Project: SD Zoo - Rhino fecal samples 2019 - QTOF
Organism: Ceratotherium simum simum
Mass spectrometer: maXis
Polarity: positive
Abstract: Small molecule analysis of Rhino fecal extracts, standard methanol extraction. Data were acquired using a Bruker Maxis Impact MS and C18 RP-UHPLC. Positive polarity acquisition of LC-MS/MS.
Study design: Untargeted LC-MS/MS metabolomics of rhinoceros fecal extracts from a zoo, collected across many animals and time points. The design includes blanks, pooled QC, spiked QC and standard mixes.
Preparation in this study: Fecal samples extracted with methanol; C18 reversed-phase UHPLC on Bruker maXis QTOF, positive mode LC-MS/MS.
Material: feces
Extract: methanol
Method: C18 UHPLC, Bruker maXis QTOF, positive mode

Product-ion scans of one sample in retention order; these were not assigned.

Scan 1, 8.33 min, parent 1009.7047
157.121 = 97
158.125 = 101
209.081 = 131
283.112 = 100
1009.706 = 10000

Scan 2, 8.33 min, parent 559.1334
123.043 = 669
137.057 = 635
181.082 = 822
195.102 = 477
207.035 = 379
223.097 = 550
237.111 = 724
239.090 = 392
251.122 = 464
269.143 = 341
271.116 = 384
287.010 = 469
295.157 = 1163
299.063 = 439
301.209 = 703
311.147 = 486
357.068 = 452
559.132 = 10000

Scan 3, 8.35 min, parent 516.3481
123.044 = 383
137.059 = 199
177.092 = 135
179.067 = 168
179.103 = 121
181.085 = 167
193.085 = 93
209.078 = 150
237.114 = 312
251.130 = 117
278.222 = 119
295.153 = 146
299.065 = 132
325.160 = 103
495.322 = 188
495.830 = 210
496.332 = 109
516.347 = 10000

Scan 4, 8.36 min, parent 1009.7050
309.141 = 72
1009.705 = 10000

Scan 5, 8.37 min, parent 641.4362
123.043 = 327
233.175 = 96
251.130 = 104
295.155 = 216
307.153 = 112
323.155 = 126
369.186 = 104
639.358 = 161
639.411 = 113
641.435 = 10000

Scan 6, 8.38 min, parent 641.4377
123.039 = 115
137.058 = 127
193.083 = 117
195.101 = 134
197.077 = 109
211.098 = 126
221.115 = 123
237.112 = 132
253.140 = 114
295.153 = 109
309.173 = 112
323.151 = 144
329.157 = 131
365.227 = 108
383.202 = 144
639.375 = 134
639.422 = 130
641.436 = 10000

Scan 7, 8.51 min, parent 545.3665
97.067 = 291
123.041 = 690
179.101 = 255
181.084 = 425
191.108 = 289
197.081 = 211
209.077 = 286
211.098 = 263
237.111 = 521
251.131 = 314
487.342 = 232
524.847 = 250
542.280 = 216
545.369 = 10000

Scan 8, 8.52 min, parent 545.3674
121.060 = 114
179.067 = 111
181.087 = 138
197.079 = 97
209.079 = 121
295.159 = 105
296.152 = 135
524.350 = 133
524.833 = 170
543.375 = 142
545.368 = 10000

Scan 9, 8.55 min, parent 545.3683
115.079 = 93
123.040 = 86
137.058 = 107
157.124 = 67
165.054 = 128
183.067 = 73
195.101 = 62
197.078 = 66
209.082 = 93
269.141 = 59
295.154 = 76
524.347 = 182
524.848 = 129
543.376 = 82
545.369 = 10000

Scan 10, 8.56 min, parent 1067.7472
455.228 = 96
693.137 = 93
1067.748 = 10000

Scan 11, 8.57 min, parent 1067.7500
197.084 = 89
1067.748 = 10000

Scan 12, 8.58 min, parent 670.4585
139.074 = 142
193.086 = 131
195.102 = 140
197.079 = 210
209.080 = 108
221.115 = 148
237.111 = 182
238.116 = 117
251.131 = 119
295.116 = 113
295.156 = 127
311.150 = 267
343.171 = 120
355.169 = 107
383.215 = 104
670.459 = 10000

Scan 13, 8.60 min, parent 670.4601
137.058 = 245
164.082 = 128
179.102 = 190
181.086 = 144
193.088 = 157
211.098 = 139
221.116 = 190
223.090 = 198
237.113 = 236
267.123 = 151
293.138 = 131
323.147 = 217
409.229 = 125
427.276 = 142
667.382 = 192
667.517 = 139
668.953 = 133
670.458 = 10000

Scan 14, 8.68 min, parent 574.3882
80.948 = 268
113.061 = 265
123.040 = 250
137.059 = 301
163.076 = 274
184.889 = 419
193.086 = 425
197.080 = 732
205.974 = 238
221.114 = 367
235.130 = 542
237.112 = 545
255.122 = 256
285.179 = 247
293.140 = 356
353.192 = 325
399.193 = 268
574.389 = 10000

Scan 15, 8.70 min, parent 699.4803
123.042 = 506
157.122 = 459
198.081 = 488
209.086 = 782
223.097 = 635
237.113 = 947
253.110 = 588
323.151 = 594
339.149 = 511
385.229 = 470
439.238 = 447
699.481 = 10000

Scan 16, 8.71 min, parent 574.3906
123.040 = 174
132.990 = 105
137.057 = 174
143.070 = 103
157.124 = 207
177.089 = 149
184.889 = 98
193.085 = 148
197.080 = 203
209.078 = 242
223.091 = 98
237.111 = 267
293.137 = 130
311.151 = 122
313.165 = 102
327.144 = 113
553.368 = 174
574.389 = 10000

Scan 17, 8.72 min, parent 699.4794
117.090 = 309
123.042 = 475
137.055 = 344
177.090 = 268
181.080 = 312
237.109 = 820
253.105 = 262
279.118 = 335
293.131 = 246
323.148 = 293
325.160 = 300
699.477 = 10000

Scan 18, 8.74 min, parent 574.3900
121.066 = 61
123.043 = 82
157.124 = 79
181.084 = 82
195.097 = 70
211.094 = 61
233.172 = 61
237.113 = 77
251.125 = 69
255.115 = 69
291.157 = 65
295.148 = 79
307.152 = 69
309.169 = 86
311.144 = 100
553.369 = 353
553.864 = 119
574.389 = 10000

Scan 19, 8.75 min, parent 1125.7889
265.105 = 191
1125.791 = 10000

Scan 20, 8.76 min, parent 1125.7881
157.124 = 210
1125.789 = 10000

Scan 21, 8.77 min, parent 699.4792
181.086 = 144
195.102 = 123
197.077 = 155
223.098 = 228
237.079 = 133
237.107 = 128
279.120 = 180
311.148 = 258
323.155 = 142
369.194 = 177
425.217 = 155
699.480 = 10000

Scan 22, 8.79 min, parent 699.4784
123.044 = 235
179.072 = 356
183.060 = 147
207.101 = 138
209.078 = 176
223.098 = 190
237.112 = 294
253.107 = 217
293.141 = 143
295.147 = 192
307.148 = 143
323.152 = 168
329.164 = 158
351.179 = 170
699.478 = 10000

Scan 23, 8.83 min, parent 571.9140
109.065 = 3176
123.043 = 10000
139.071 = 3445
157.124 = 4280
181.082 = 4414
195.099 = 4583
209.082 = 3076
223.067 = 2876
235.130 = 3611
237.112 = 5015
251.132 = 2842
267.115 = 2842
293.181 = 3379
295.153 = 6455
309.171 = 3110
311.155 = 5317
457.213 = 3044
553.870 = 3176

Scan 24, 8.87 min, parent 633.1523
123.044 = 597
135.082 = 325
137.056 = 302
181.082 = 305
195.102 = 474
197.079 = 577
211.099 = 398
237.110 = 670
269.125 = 328
293.133 = 331
297.130 = 308
323.149 = 451
327.178 = 322
329.156 = 550
355.072 = 411
630.405 = 345
631.325 = 322
633.152 = 10000

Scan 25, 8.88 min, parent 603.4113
121.065 = 189
123.042 = 583
123.083 = 170
181.087 = 381
193.087 = 172
195.100 = 287
209.083 = 274
221.117 = 172
237.111 = 442
289.213 = 183
293.181 = 181
295.151 = 170
311.145 = 218
359.173 = 176
543.327 = 174
582.389 = 237
601.345 = 170
603.411 = 10000

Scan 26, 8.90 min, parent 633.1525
123.044 = 284
179.107 = 204
181.086 = 285
197.079 = 488
209.078 = 405
211.096 = 272
225.064 = 222
237.112 = 393
253.103 = 376
253.140 = 289
287.009 = 216
301.055 = 226
329.169 = 245
329.240 = 231
357.067 = 280
631.454 = 295
631.509 = 218
633.152 = 10000

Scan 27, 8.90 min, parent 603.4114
123.044 = 272
181.084 = 118
193.085 = 118
195.103 = 164
197.080 = 180
209.083 = 88
211.096 = 146
213.048 = 88
239.087 = 98
253.106 = 92
255.124 = 187
293.137 = 94
329.157 = 192
487.391 = 108
582.394 = 225
601.379 = 177
601.454 = 139
603.410 = 10000

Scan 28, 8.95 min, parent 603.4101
99.081 = 71
123.044 = 52
137.057 = 80
181.084 = 75
184.889 = 56
223.093 = 54
237.112 = 70
313.162 = 52
429.270 = 67
582.389 = 174
582.883 = 170
583.390 = 60
601.487 = 62
603.411 = 10000

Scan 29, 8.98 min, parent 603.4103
115.077 = 69
123.041 = 104
197.079 = 54
209.078 = 69
211.094 = 57
235.132 = 56
237.106 = 51
297.139 = 76
323.148 = 52
383.205 = 63
397.184 = 57
582.381 = 248
582.900 = 140
583.380 = 91
601.429 = 72
601.474 = 52
603.410 = 10000

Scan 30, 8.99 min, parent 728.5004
137.057 = 456
181.090 = 308
211.093 = 286
216.922 = 340
221.082 = 318
225.072 = 302
237.109 = 494
251.127 = 465
255.119 = 352
291.174 = 293
295.120 = 311
295.146 = 293
297.137 = 446
309.167 = 318
311.147 = 792
351.182 = 365
385.185 = 368
728.500 = 10000

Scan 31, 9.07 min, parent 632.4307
123.044 = 178
137.058 = 325
197.082 = 204
209.078 = 161
237.116 = 145
237.146 = 128
267.128 = 161
293.142 = 167
295.151 = 236
296.153 = 209
309.131 = 133
329.164 = 119
611.423 = 222
611.916 = 159
629.380 = 134
630.309 = 148
630.510 = 126
632.432 = 10000

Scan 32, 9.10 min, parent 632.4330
123.044 = 152
137.058 = 172
179.067 = 75
181.090 = 127
184.890 = 79
195.099 = 102
197.081 = 80
211.093 = 96
223.093 = 90
235.134 = 95
251.123 = 84
267.124 = 80
295.156 = 77
321.167 = 75
329.159 = 112
351.186 = 89
629.436 = 75
632.432 = 10000

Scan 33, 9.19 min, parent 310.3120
69.072 = 5630
83.087 = 5684
88.078 = 5029
95.088 = 6665
102.091 = 7051
107.086 = 10000
123.044 = 8032
123.080 = 4646
125.097 = 4536
179.070 = 5845
181.085 = 5630
181.165 = 4973
193.087 = 5464
218.866 = 5083
237.110 = 7598
251.130 = 9619
253.146 = 5518
310.316 = 5137

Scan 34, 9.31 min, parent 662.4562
123.042 = 232
137.059 = 261
158.965 = 212
181.045 = 201
181.085 = 197
195.098 = 237
197.081 = 409
237.109 = 330
283.120 = 199
323.146 = 413
327.143 = 369
329.158 = 214
345.158 = 195
351.189 = 288
640.427 = 539
659.518 = 243
660.443 = 205
662.456 = 10000

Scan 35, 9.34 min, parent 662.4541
123.045 = 450
181.086 = 341
193.087 = 316
197.079 = 597
209.080 = 298
211.094 = 271
237.112 = 511
281.140 = 339
311.152 = 389
323.146 = 288
351.180 = 298
369.192 = 266
385.182 = 308
640.430 = 349
660.443 = 389
660.473 = 344
660.938 = 316
662.456 = 10000

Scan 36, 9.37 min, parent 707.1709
123.043 = 809
181.083 = 338
197.079 = 443
223.089 = 270
237.111 = 536
255.121 = 355
267.126 = 278
282.054 = 338
300.062 = 247
311.152 = 409
323.151 = 332
325.162 = 278
357.077 = 398
361.027 = 349
383.144 = 295
405.292 = 267
705.367 = 304
707.171 = 10000

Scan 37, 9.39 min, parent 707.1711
123.039 = 376
181.078 = 161
193.083 = 189
225.075 = 153
237.111 = 338
251.124 = 167
279.125 = 204
293.131 = 191
295.156 = 196
299.061 = 172
329.160 = 149
355.070 = 259
356.078 = 256
357.068 = 337
361.035 = 195
369.188 = 152
705.450 = 197
707.171 = 10000

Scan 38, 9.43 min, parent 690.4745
123.044 = 581
181.086 = 299
183.062 = 299
197.080 = 359
237.111 = 539
255.121 = 325
269.140 = 328
283.117 = 452
295.155 = 439
297.132 = 292
311.148 = 526
325.165 = 421
335.216 = 279
365.144 = 271
385.183 = 444
387.196 = 286
688.368 = 268
690.473 = 10000

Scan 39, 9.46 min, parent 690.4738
123.042 = 323
137.060 = 302
179.069 = 234
195.099 = 196
197.083 = 194
209.081 = 279
221.113 = 134
237.112 = 308
253.105 = 164
271.118 = 190
295.118 = 168
325.163 = 122
329.161 = 159
351.172 = 151
375.147 = 142
385.184 = 185
439.241 = 137
690.474 = 10000

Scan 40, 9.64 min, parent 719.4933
123.041 = 410
137.059 = 382
181.087 = 268
193.080 = 467
195.097 = 298
197.078 = 412
207.098 = 257
209.082 = 295
211.099 = 399
237.114 = 322
295.157 = 295
323.145 = 527
329.154 = 278
367.173 = 265
369.183 = 311
381.189 = 407
717.341 = 292
719.495 = 10000

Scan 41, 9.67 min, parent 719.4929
123.042 = 732
137.059 = 531
181.085 = 456
197.080 = 412
209.077 = 568
223.093 = 294
237.112 = 588
238.114 = 346
267.119 = 349
295.155 = 698
311.152 = 461
351.144 = 294
369.186 = 329
381.185 = 375
382.202 = 352
385.190 = 384
403.190 = 329
719.496 = 10000

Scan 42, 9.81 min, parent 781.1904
137.060 = 341
181.085 = 392
191.030 = 311
195.099 = 388
197.075 = 291
209.080 = 591
223.093 = 320
237.113 = 426
251.124 = 291
293.138 = 298
295.157 = 415
299.057 = 361
311.152 = 424
335.175 = 300
355.069 = 512
356.073 = 451
367.174 = 361
781.188 = 10000

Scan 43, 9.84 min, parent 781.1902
181.084 = 218
197.080 = 257
209.079 = 189
223.063 = 301
225.061 = 190
237.114 = 279
285.006 = 189
299.061 = 295
301.066 = 211
351.181 = 263
355.070 = 382
356.073 = 490
357.068 = 344
381.188 = 371
385.182 = 211
387.203 = 181
749.025 = 203
781.189 = 10000

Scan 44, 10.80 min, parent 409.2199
123.043 = 2317
163.074 = 1515
177.089 = 2347
179.068 = 5474
179.106 = 2651
195.100 = 2253
209.079 = 1531
221.118 = 1929
223.095 = 2333
235.132 = 1709
237.110 = 10000
293.137 = 1378
349.167 = 1965
349.195 = 1472
351.180 = 3977
407.204 = 1583
407.241 = 1844
409.220 = 4749

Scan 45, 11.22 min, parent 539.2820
137.058 = 544
179.071 = 598
181.083 = 735
193.084 = 723
195.099 = 606
209.078 = 593
235.131 = 850
237.110 = 1758
281.297 = 2043
282.280 = 10000
283.284 = 2178
295.152 = 892
299.305 = 2319
300.309 = 634
309.169 = 620
537.264 = 822
537.313 = 593
539.286 = 848

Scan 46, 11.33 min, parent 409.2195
123.041 = 1897
137.057 = 1460
177.088 = 1366
179.068 = 3816
193.084 = 1169
195.100 = 2272
209.078 = 1259
223.094 = 3345
235.131 = 1147
237.110 = 10000
293.136 = 1710
295.155 = 1915
349.164 = 1250
349.198 = 1425
351.179 = 2773
407.206 = 1331
407.240 = 1500
409.218 = 4072

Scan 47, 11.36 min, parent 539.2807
123.042 = 1525
137.059 = 696
181.083 = 981
193.084 = 707
195.102 = 842
209.080 = 668
237.109 = 1562
251.128 = 762
267.121 = 745
281.294 = 1268
282.280 = 10000
283.283 = 1647
293.134 = 730
295.153 = 1195
299.304 = 1621
311.148 = 662
537.270 = 782
539.282 = 898

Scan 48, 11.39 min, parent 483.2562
123.042 = 5352
137.058 = 1896
177.091 = 1840
179.071 = 3560
179.103 = 2296
181.084 = 6030
193.085 = 2795
195.098 = 4045
209.078 = 3596
209.117 = 1819
223.093 = 2620
235.130 = 3210
237.110 = 10000
251.126 = 2878
293.135 = 2585
295.154 = 4727
309.134 = 2043
481.256 = 3608

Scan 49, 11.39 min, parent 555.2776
123.042 = 7930
137.058 = 3354
158.964 = 3696
181.084 = 3545
195.099 = 5264
197.080 = 4385
209.080 = 5698
223.095 = 3020
235.128 = 4465
237.111 = 10000
251.124 = 5093
255.120 = 3181
295.153 = 4717
309.167 = 3232
311.146 = 4646
552.633 = 4536
553.279 = 3152
555.281 = 2969

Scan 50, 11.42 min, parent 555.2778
123.043 = 10000
137.060 = 4517
177.089 = 3523
179.067 = 4939
181.084 = 8188
193.084 = 6553
195.100 = 6812
197.080 = 3684
209.078 = 5957
211.092 = 4207
235.128 = 4839
237.111 = 9604
295.152 = 9790
309.164 = 3708
311.144 = 4316
552.635 = 8711
553.292 = 6997
555.278 = 4106

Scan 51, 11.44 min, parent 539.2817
123.043 = 2058
137.058 = 1526
181.084 = 2664
193.085 = 1995
195.100 = 2086
197.077 = 1131
209.077 = 2266
223.096 = 1307
235.133 = 1571
237.109 = 2910
251.124 = 1265
281.293 = 1610
282.280 = 10000
283.282 = 2452
293.137 = 1649
295.151 = 2301
537.257 = 1733
537.301 = 1350

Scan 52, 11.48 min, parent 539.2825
123.042 = 3645
132.988 = 1483
177.087 = 1444
179.067 = 1970
181.084 = 2491
193.082 = 1573
195.100 = 2261
235.129 = 2375
237.110 = 5752
249.112 = 1604
251.128 = 2280
281.294 = 1770
282.280 = 10000
283.284 = 2512
295.151 = 4407
299.305 = 1820
537.258 = 2776
537.302 = 2451

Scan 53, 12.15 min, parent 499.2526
90.976 = 2800
123.042 = 1093
137.059 = 275
151.077 = 285
158.964 = 10000
159.970 = 455
165.051 = 261
179.067 = 329
184.890 = 767
195.102 = 322
197.077 = 451
226.951 = 4900
237.108 = 394
237.146 = 275
252.873 = 506
